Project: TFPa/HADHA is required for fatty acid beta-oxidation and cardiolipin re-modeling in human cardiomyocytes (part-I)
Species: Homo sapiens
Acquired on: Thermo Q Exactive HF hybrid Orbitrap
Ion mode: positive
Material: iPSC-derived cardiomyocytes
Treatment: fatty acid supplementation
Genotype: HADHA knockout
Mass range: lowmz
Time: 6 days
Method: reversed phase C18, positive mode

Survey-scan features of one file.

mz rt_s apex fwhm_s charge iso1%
338.233 754 1.2e6 56 1 20
279.173 754 7.5e5 18 - -
214.034 755 3.5e5 2 - -
217.967 755 2.1e5 10 - -
359.099 755 1.9e5 3 - -
214.102 755 1.0e6 17 - -
212.074 755 4.6e5 68 - -
533.442 755 2.0e5 3 - -
217.089 756 9.2e5 67 - -
210.314 756 2.0e5 9 - -
225.209 756 2.2e6 39 - -
323.197 756 1.2e6 57 - -
239.225 756 7.0e5 35 - -
283.274 756 6.6e5 60 - -
353.252 756 4.9e5 41 - -
301.195 756 4.5e5 16 - -
256.820 756 3.7e5 16 - -
315.210 756 2.5e5 12 - -
214.067 756 2.3e5 4 - -
198.862 756 2.2e5 3 - -
283.840 756 2.1e5 3 - -
342.191 756 1.9e5 8 - -
139.123 757 8.2e5 50 - -
130.166 757 4.0e5 4 - -
750.558 757 3.0e5 8 - -
224.201 757 2.0e5 4 - -
130.162 757 1.0e6 4 - -
229.109 758 3.9e5 17 - -
335.869 758 2.7e5 4 - -
502.316 758 1.9e5 7 - -
277.910 759 7.1e5 20 - -
243.019 759 3.4e5 17 - -
262.050 759 2.8e5 5 - -
196.865 759 2.0e5 5 - -
254.824 760 3.0e5 3 - -
214.953 760 2.2e5 3 - -
144.175 760 1.3e6 64 - -
125.107 760 7.2e5 65 - -
435.322 760 4.7e5 20 1 37
345.897 760 2.9e5 7 - -
324.200 761 2.1e5 3 - -
132.138 761 1.6e6 21 - -
135.084 761 4.6e5 4 - -
206.894 761 3.1e5 3 - -
208.891 761 2.3e5 3 - -
156.113 761 2.2e6 9 1 7
216.923 761 1.7e6 3 - -
218.920 761 6.7e5 3 - -
410.856 761 3.1e5 2 - -
579.293 761 3.0e5 5 1 40
217.105 761 2.7e5 2 - -
284.910 761 2.5e5 2 - -
342.869 761 2.2e5 2 - -
243.942 761 1.9e5 3 - -
430.914 762 1.5e6 2 - -
247.167 762 1.5e6 4 1 13
362.926 762 1.5e6 2 - -
420.885 762 8.3e5 2 - -
294.939 762 7.6e5 2 - -
352.897 762 7.4e5 2 - -
178.095 762 6.9e5 3 - -
498.901 762 6.8e5 2 - -
158.964 762 6.7e5 3 - -
429.240 762 6.5e5 2 1 26
556.860 762 5.7e5 2 - -
488.873 762 5.5e5 2 - -
124.087 762 4.1e5 11 - -
472.902 762 2.6e5 1 - -
354.895 762 2.0e5 2 - -
184.144 762 1.9e5 7 - -
317.115 762 2.1e6 4 1 19
413.885 762 2.2e5 3 - -
185.115 762 1.8e5 12 - -
214.080 763 1.3e6 7 - -
242.121 763 1.2e6 3 1 14
187.058 763 1.1e6 3 1 17
258.098 763 7.2e5 4 - -
488.955 763 3.0e5 2 - -
258.115 763 2.0e5 5 - -
300.145 763 1.5e6 5 - -
128.954 763 1.1e6 2 - -
198.957 763 9.0e5 2 - -
284.993 763 7.3e5 2 - -
264.928 763 4.4e5 3 - -
420.968 763 3.2e5 3 - -
160.181 763 2.4e5 2 - -
352.981 763 2.0e5 2 - -
218.121 763 2.0e5 3 - -
146.165 763 1.8e5 2 - -
164.921 764 6.3e5 3 - -
188.928 764 2.1e5 2 - -
332.916 764 2.0e5 3 - -
232.908 764 1.9e5 3 - -
252.046 764 4.6e5 8 - -
258.150 764 2.9e5 4 - -
189.073 764 2.1e5 7 - -
468.890 764 1.9e5 2 - -
430.914 765 5.1e5 3 - -
352.897 765 3.8e5 4 - -
420.885 765 3.4e5 4 - -
135.084 765 3.2e5 8 - -
198.177 765 2.2e5 3 - -
156.113 766 1.2e6 2 - -
140.068 766 2.0e5 11 - -
141.000 773 2.2e6 5 - -
